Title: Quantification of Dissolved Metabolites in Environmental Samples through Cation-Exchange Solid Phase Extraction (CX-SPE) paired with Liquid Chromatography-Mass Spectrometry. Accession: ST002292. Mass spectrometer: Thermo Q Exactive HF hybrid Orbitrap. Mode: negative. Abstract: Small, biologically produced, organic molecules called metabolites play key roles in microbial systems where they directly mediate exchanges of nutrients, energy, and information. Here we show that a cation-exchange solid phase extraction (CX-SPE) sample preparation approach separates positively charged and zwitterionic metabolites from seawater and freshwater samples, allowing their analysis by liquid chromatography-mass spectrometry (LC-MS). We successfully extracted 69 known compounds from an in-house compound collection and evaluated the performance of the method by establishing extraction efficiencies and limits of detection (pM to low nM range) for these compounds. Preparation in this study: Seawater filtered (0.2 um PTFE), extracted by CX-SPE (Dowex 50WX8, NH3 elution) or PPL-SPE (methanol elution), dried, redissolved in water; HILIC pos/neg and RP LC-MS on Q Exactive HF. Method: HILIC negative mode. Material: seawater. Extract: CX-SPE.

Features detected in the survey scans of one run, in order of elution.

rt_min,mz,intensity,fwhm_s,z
0.05,225.046,3.2e5,5,-
0.05,197.015,1.9e5,4,-
0.05,211.277,1.1e5,9,-
0.05,212.878,1.1e5,21,-
0.05,135.035,6.4e4,16,-
0.05,64.969,6.2e4,5,-
0.07,244.065,2.8e5,5,-
0.07,224.038,1.9e5,5,-
0.07,242.049,1.5e5,4,-
0.07,148.112,1.2e5,5,-
0.07,198.022,1.1e5,4,-
0.07,91.042,9.1e4,5,-
0.07,157.999,6.2e4,5,-
0.07,91.980,4.3e4,4,-
0.10,69.008,3.5e5,6,-
0.10,73.016,2.1e5,7,-
0.10,101.982,7.4e4,3,-
0.10,158.992,4.6e4,5,-
0.10,97.003,4.1e4,7,-
0.13,72.992,2.3e5,11,-
0.13,115.920,2.0e5,3,-
0.13,71.013,1.8e5,11,-
0.13,87.019,1.4e5,11,-
0.13,82.953,1.3e5,3,-
0.13,200.002,4.5e4,6,-
0.15,100.985,3.0e5,65,-
0.15,272.884,2.8e5,5,-
0.15,115.003,2.8e5,9,-
0.15,112.998,2.6e5,12,-
0.15,98.024,2.5e5,183,-
0.15,195.906,2.4e5,7,-
0.15,99.055,1.6e5,12,-
0.15,146.024,9.1e4,86,-
0.15,82.960,9.1e4,12,-
0.15,63.991,8.1e4,7,-
0.15,98.955,8.0e4,10,-
0.15,128.009,7.5e4,8,-
0.15,122.024,7.0e4,11,-
0.15,101.023,6.6e4,87,-
0.15,143.915,6.3e4,5,-
0.15,125.071,5.5e4,9,-
0.15,112.003,4.8e4,17,-
0.15,170.082,4.8e4,8,-
0.15,141.019,4.5e4,7,-
0.15,103.039,4.5e4,26,-
0.15,227.308,4.4e4,4,-
0.16,123.067,1.5e5,3,-
0.16,74.024,1.3e5,11,-
0.16,113.035,1.1e5,36,-
0.16,94.040,8.0e4,15,-
0.18,126.030,5.6e4,12,-
0.18,239.113,5.5e4,81,-
0.18,116.958,5.0e4,19,-
0.20,117.018,2.9e5,18,-
0.20,73.028,2.9e5,153,-
0.20,212.018,1.1e5,17,-
0.20,167.836,5.5e4,5,-
0.20,169.834,5.1e4,53,-
0.20,180.499,4.3e4,7,-
0.21,167.053,1.0e5,7,-
0.21,326.188,4.3e4,79,-
0.25,186.078,3.4e5,12,-
0.25,122.035,3.4e5,3,-
0.25,150.067,3.4e5,17,-
0.25,90.009,3.1e5,6,-
0.25,175.062,2.6e5,6,-
0.25,162.067,2.2e5,6,-
0.25,198.078,2.2e5,12,-
0.25,172.062,2.2e5,6,-
0.25,146.071,2.2e5,6,-
0.25,135.067,2.1e5,6,-
0.25,162.078,2.0e5,6,-
0.25,144.056,2.0e5,6,-
0.25,189.078,1.9e5,6,-
0.25,116.024,1.9e5,12,-
0.25,149.046,1.8e5,6,-
0.25,119.060,1.8e5,6,-
0.25,190.073,1.7e5,9,-
0.25,134.071,1.5e5,6,-
0.25,225.089,1.5e5,6,-
0.25,200.094,1.5e5,14,-
0.25,216.089,1.4e5,9,-
0.25,119.024,1.3e5,10,-
0.25,160.051,1.3e5,16,-
0.25,94.029,1.3e5,19,-
0.25,185.083,1.3e5,13,-
0.25,161.046,1.3e5,13,-
0.25,160.062,1.3e5,13,-
0.25,89.013,1.2e5,29,-
0.25,133.040,1.2e5,6,-
0.25,146.035,1.2e5,20,-
0.25,165.077,1.2e5,12,-
0.25,120.019,1.0e5,12,-
0.25,164.082,1.0e5,13,-
0.25,210.078,1.0e5,21,-
0.25,156.056,1.0e5,20,-
0.25,188.093,9.5e4,25,-
0.25,108.039,9.1e4,14,-
0.25,158.046,8.8e4,8,-
0.25,142.040,8.2e4,7,-
0.25,117.045,8.0e4,8,-
0.25,199.073,7.3e4,16,-
0.25,211.074,7.1e4,15,-
0.25,230.105,7.0e4,16,-
0.25,176.082,6.7e4,15,-
0.25,179.057,6.0e4,11,-
0.25,227.105,5.9e4,13,-
0.25,143.070,5.8e4,11,-
0.25,193.073,5.8e4,30,-
0.25,149.083,5.6e4,17,-
0.25,200.057,5.5e4,16,-
0.25,229.084,5.1e4,8,-
0.25,96.044,5.1e4,19,-
0.25,189.089,4.8e4,13,-
0.25,205.073,4.5e4,46,-
0.25,151.051,4.2e4,63,-
0.26,96.008,1.9e5,53,-
0.28,122.967,1.6e5,84,-
0.28,84.044,7.7e4,19,-
0.28,155.035,6.4e4,12,-
0.28,223.073,4.5e4,11,-
0.29,91.021,1.4e5,71,-
0.29,204.089,6.3e4,21,-
0.31,167.053,1.5e5,22,-
0.31,162.959,6.3e4,63,-
0.31,157.011,5.9e4,12,-
0.31,420.170,5.4e4,18,-
0.31,166.014,4.3e4,19,-
0.31,145.983,4.2e4,44,-
0.31,215.068,4.1e4,11,-
0.34,138.066,2.7e5,10,-
0.34,97.040,2.2e5,22,-
0.34,114.019,1.8e5,15,-
0.34,174.078,1.3e5,7,-
0.34,95.975,1.2e5,70,-
0.34,110.043,9.8e4,17,-
0.34,148.062,9.3e4,17,-
0.34,138.030,9.2e4,7,-
0.34,94.004,8.7e4,11,-
0.34,61.036,6.6e4,24,-
0.34,93.045,6.5e4,17,-
0.34,146.046,6.0e4,15,-
0.34,187.073,5.5e4,13,-
0.34,250.145,5.4e4,56,-
0.34,121.059,5.0e4,31,-
0.34,108.044,4.7e4,23,-
0.34,168.030,4.2e4,6,-
0.36,170.082,4.9e4,73,-
0.37,135.030,6.6e4,18,-
0.37,61.027,5.2e4,23,-
0.39,122.035,2.7e5,8,-
0.39,93.008,2.6e5,8,-
0.39,108.019,1.7e5,16,-
0.39,123.067,1.4e5,6,-
0.39,79.029,1.2e5,8,-
0.39,104.024,1.1e5,11,-
0.39,76.003,9.6e4,11,-
0.39,98.035,8.9e4,15,-
0.39,123.019,6.8e4,11,-
0.39,174.067,6.3e4,17,-
0.39,201.089,5.9e4,8,-
0.41,202.073,1.3e5,8,-
0.41,166.957,7.9e4,43,-
0.41,147.030,5.8e4,20,-
0.41,94.040,5.1e4,5,-
0.41,176.057,4.7e4,41,-
0.41,226.010,4.7e4,29,-
0.42,72.008,1.6e5,75,-
0.44,157.011,4.4e4,60,-
0.44,386.183,4.1e4,13,-
0.45,117.091,8.1e4,46,-
0.45,229.063,7.5e4,37,-
0.45,227.277,5.1e4,8,-
0.45,199.098,4.5e4,61,-
0.45,168.030,4.1e4,14,-
0.47,238.128,6.6e4,72,-
0.47,113.060,4.9e4,26,-
0.49,178.054,4.6e4,72,-
0.50,100.039,2.2e5,85,-
0.50,272.019,1.5e5,81,-
0.50,328.156,5.6e4,82,-
0.50,395.091,4.2e4,15,-
0.52,96.976,3.5e5,30,-
0.52,248.054,1.0e5,86,-
0.52,312.012,7.2e4,78,-
0.53,119.060,1.6e5,4,-
0.53,212.019,6.7e4,4,-
0.53,197.083,5.8e4,14,-
0.55,61.017,7.2e4,29,-
0.55,157.086,4.5e4,59,-
0.58,108.020,6.2e4,8,-
0.58,201.089,4.6e4,12,-
0.60,198.954,4.7e4,35,-
0.60,152.035,4.1e4,43,-
0.61,61.996,2.8e5,8,-
0.61,200.057,4.3e4,9,-
0.64,61.002,1.6e5,8,-
0.69,61.001,2.6e5,12,-
0.69,122.035,2.5e5,8,-
0.69,108.019,1.4e5,8,-
0.69,160.062,1.0e5,6,-
0.69,139.050,7.1e4,13,-
0.69,212.016,6.8e4,33,-
0.69,94.040,6.4e4,28,-
0.69,137.046,5.8e4,39,-
0.71,96.976,3.6e5,9,-
0.72,339.200,1.0e5,84,-
0.72,188.939,8.0e4,40,-
0.78,61.027,5.7e4,14,-
0.80,96.976,3.4e5,8,-
0.80,94.004,4.2e4,16,-
0.86,212.019,7.7e4,18,-
0.86,254.104,4.1e4,8,-
0.88,237.089,6.9e4,7,-
0.88,230.105,5.5e4,8,-
0.88,129.030,5.0e4,20,-
0.88,147.056,4.3e4,8,-
0.88,93.045,4.2e4,9,-
0.89,138.066,2.0e5,8,-
0.89,215.010,4.4e4,30,-
0.91,61.027,5.8e4,8,-
0.94,167.053,1.3e5,23,-
0.96,61.017,5.9e4,9,-
0.96,221.154,5.4e4,70,-
0.96,269.103,4.8e4,13,-
0.97,96.976,3.6e5,15,-
0.97,61.996,2.8e5,18,-
0.97,227.243,4.9e4,8,-
0.99,257.240,4.2e4,43,-
1.00,123.067,2.1e5,10,-
1.00,134.071,1.7e5,8,-
1.00,224.013,1.2e5,87,-
1.00,337.907,1.2e5,77,-
1.00,172.070,5.7e4,15,-
1.00,230.105,5.0e4,13,-
1.00,176.057,4.9e4,17,-
1.00,154.061,4.2e4,12,-
1.03,61.027,5.7e4,8,-
1.05,167.053,1.5e5,6,-
1.07,227.238,5.2e4,7,-
1.07,215.093,4.4e4,36,-
1.08,196.065,1.0e5,70,-
1.08,200.057,5.5e4,10,-
1.08,150.030,5.5e4,35,-
1.08,93.045,5.2e4,10,-
1.08,93.028,4.5e4,24,-
1.11,123.055,3.4e5,15,1
1.11,122.035,3.0e5,12,-
1.11,135.067,2.1e5,13,-
1.11,116.024,1.7e5,13,-
1.11,161.083,1.7e5,8,-
1.11,134.071,1.6e5,7,-
1.11,135.030,7.1e4,8,-
1.11,146.054,5.9e4,15,-
1.11,121.059,4.2e4,21,-
1.13,90.009,3.1e5,9,-
1.13,108.019,1.5e5,14,-
1.13,104.024,1.2e5,13,-
1.13,167.053,1.2e5,8,-
1.13,216.089,1.1e5,10,-
1.13,161.046,1.1e5,14,-
1.13,109.051,8.4e4,12,-
1.13,158.072,7.3e4,9,-
1.13,115.029,6.7e4,7,-
1.13,203.093,6.5e4,17,-
1.13,211.074,5.9e4,17,-
1.13,255.100,4.2e4,8,-
1.13,227.232,4.2e4,4,-
1.14,61.001,2.9e5,6,-
1.14,208.934,7.7e4,62,-
1.14,169.834,4.6e4,20,-
1.14,110.939,4.3e4,23,-
1.16,170.996,3.2e5,98,-
1.16,239.140,1.3e5,87,-
1.16,100.960,4.8e4,82,-
1.18,281.249,5.2e4,81,-
1.18,166.014,4.7e4,56,-
1.21,339.905,5.6e4,79,-
1.21,227.228,5.3e4,10,-
1.22,212.018,7.7e4,18,-
1.22,61.027,5.5e4,12,-
1.22,227.057,4.4e4,33,-
1.24,239.093,4.3e4,26,-
1.27,191.094,1.1e5,5,-
1.27,159.030,5.6e4,10,-
1.27,117.055,4.7e4,69,-
1.27,176.094,4.4e4,9,-
1.27,205.050,4.1e4,41,-
1.27,205.073,4.1e4,8,-
1.29,147.067,3.6e5,10,-
1.29,122.035,3.4e5,10,-
1.29,66.009,2.8e5,5,-
1.29,175.062,2.4e5,10,-
1.29,177.078,2.4e5,9,-
1.29,149.046,2.0e5,12,-
1.29,123.067,1.9e5,6,-
1.29,189.078,1.6e5,10,-
1.29,198.078,1.6e5,9,-
1.29,108.019,1.5e5,6,-
1.29,121.040,1.5e5,14,-
1.29,174.078,1.4e5,8,-
1.29,167.053,1.3e5,10,-
1.29,160.062,1.2e5,5,-
1.29,104.024,1.1e5,4,-
1.29,148.062,1.0e5,8,-
1.29,76.987,9.7e4,8,-
1.29,158.046,9.5e4,10,-
1.29,84.019,9.2e4,15,-
1.29,152.046,8.6e4,16,-
1.29,134.059,7.8e4,12,-
1.29,94.040,7.5e4,6,-
1.29,188.057,7.3e4,11,-
1.29,199.073,6.5e4,11,-
1.29,164.046,6.3e4,9,-
1.29,230.105,6.3e4,7,-
1.29,140.046,6.3e4,22,-
1.29,147.031,6.0e4,7,-
1.29,76.003,6.0e4,10,-
1.29,191.057,5.6e4,9,-
1.29,94.004,5.4e4,6,-
1.29,137.071,4.2e4,12,-
1.29,223.074,4.1e4,10,-
1.29,182.047,4.1e4,9,-
1.30,137.046,6.5e4,11,-
1.32,172.957,2.4e5,106,-
1.32,154.947,1.2e5,92,-
1.33,309.174,5.4e4,7,-
1.35,355.099,1.4e5,95,-
1.35,160.051,1.2e5,10,-
1.35,297.153,9.2e4,19,-
1.35,204.089,7.3e4,10,-
1.35,176.082,7.0e4,18,-
1.35,229.084,5.0e4,8,-
1.35,226.073,4.9e4,3,-
1.35,220.084,4.5e4,6,-
1.35,197.083,4.4e4,6,-
1.36,173.083,2.0e5,16,-
1.36,162.078,1.8e5,10,-
1.36,187.062,1.5e5,13,-
1.36,89.013,1.5e5,10,-
1.36,202.073,1.2e5,11,-
1.36,225.089,1.1e5,12,-
1.36,156.056,8.9e4,9,-
1.36,140.071,8.0e4,88,-
1.36,174.067,7.2e4,12,-
1.36,201.089,6.7e4,8,-
1.36,200.057,6.2e4,10,-
1.36,179.057,6.2e4,32,-
1.36,149.083,6.1e4,5,-
1.36,189.089,5.6e4,9,-
1.36,117.045,5.5e4,10,-
1.36,193.073,5.4e4,10,-
1.36,178.073,5.2e4,9,-
1.36,158.035,5.1e4,9,-
1.36,125.071,4.8e4,11,-
1.38,165.040,1.1e5,11,-
1.38,253.083,1.0e5,8,-
1.38,196.065,8.4e4,8,-
1.38,227.222,5.4e4,9,-
1.39,268.083,8.1e4,8,-
1.39,119.034,6.4e4,14,-
1.39,334.182,6.0e4,7,-
1.39,212.016,5.8e4,8,-
1.39,208.098,5.0e4,9,-
1.39,139.937,4.8e4,18,-
1.41,293.176,2.4e5,10,1
1.41,281.143,1.6e5,8,-
1.41,300.091,1.0e5,7,-
1.41,293.107,9.2e4,5,-
1.41,259.999,8.5e4,6,-
1.41,251.096,7.1e4,5,-
1.41,421.112,6.1e4,9,-
1.41,168.989,5.4e4,6,-
1.41,261.052,4.9e4,7,-
1.41,306.114,4.9e4,7,-
1.41,225.077,4.8e4,76,-
1.43,288.019,1.1e5,9,-
1.43,207.139,9.8e4,8,-
1.43,225.052,6.1e4,7,-
1.43,195.139,5.8e4,7,-
1.44,253.145,2.6e5,8,1
1.44,300.055,1.3e5,6,-
1.44,298.072,6.7e4,7,-
1.44,295.122,5.8e4,8,-
1.44,235.061,4.9e4,7,-
1.44,302.043,4.6e4,5,-
1.44,329.141,4.3e4,8,-
1.46,255.026,2.9e5,6,-
1.46,209.155,2.0e5,7,1
1.46,227.990,9.6e4,8,-
1.46,255.070,7.2e4,6,-
1.46,231.160,6.6e4,6,-
1.46,301.145,6.6e4,11,-
1.47,229.018,1.9e5,7,-
1.47,193.087,1.5e5,7,-
1.47,191.046,7.3e4,6,-
1.47,208.000,6.4e4,5,-
1.47,169.061,5.6e4,6,-
1.47,207.103,5.5e4,6,-
1.47,299.093,5.5e4,7,-
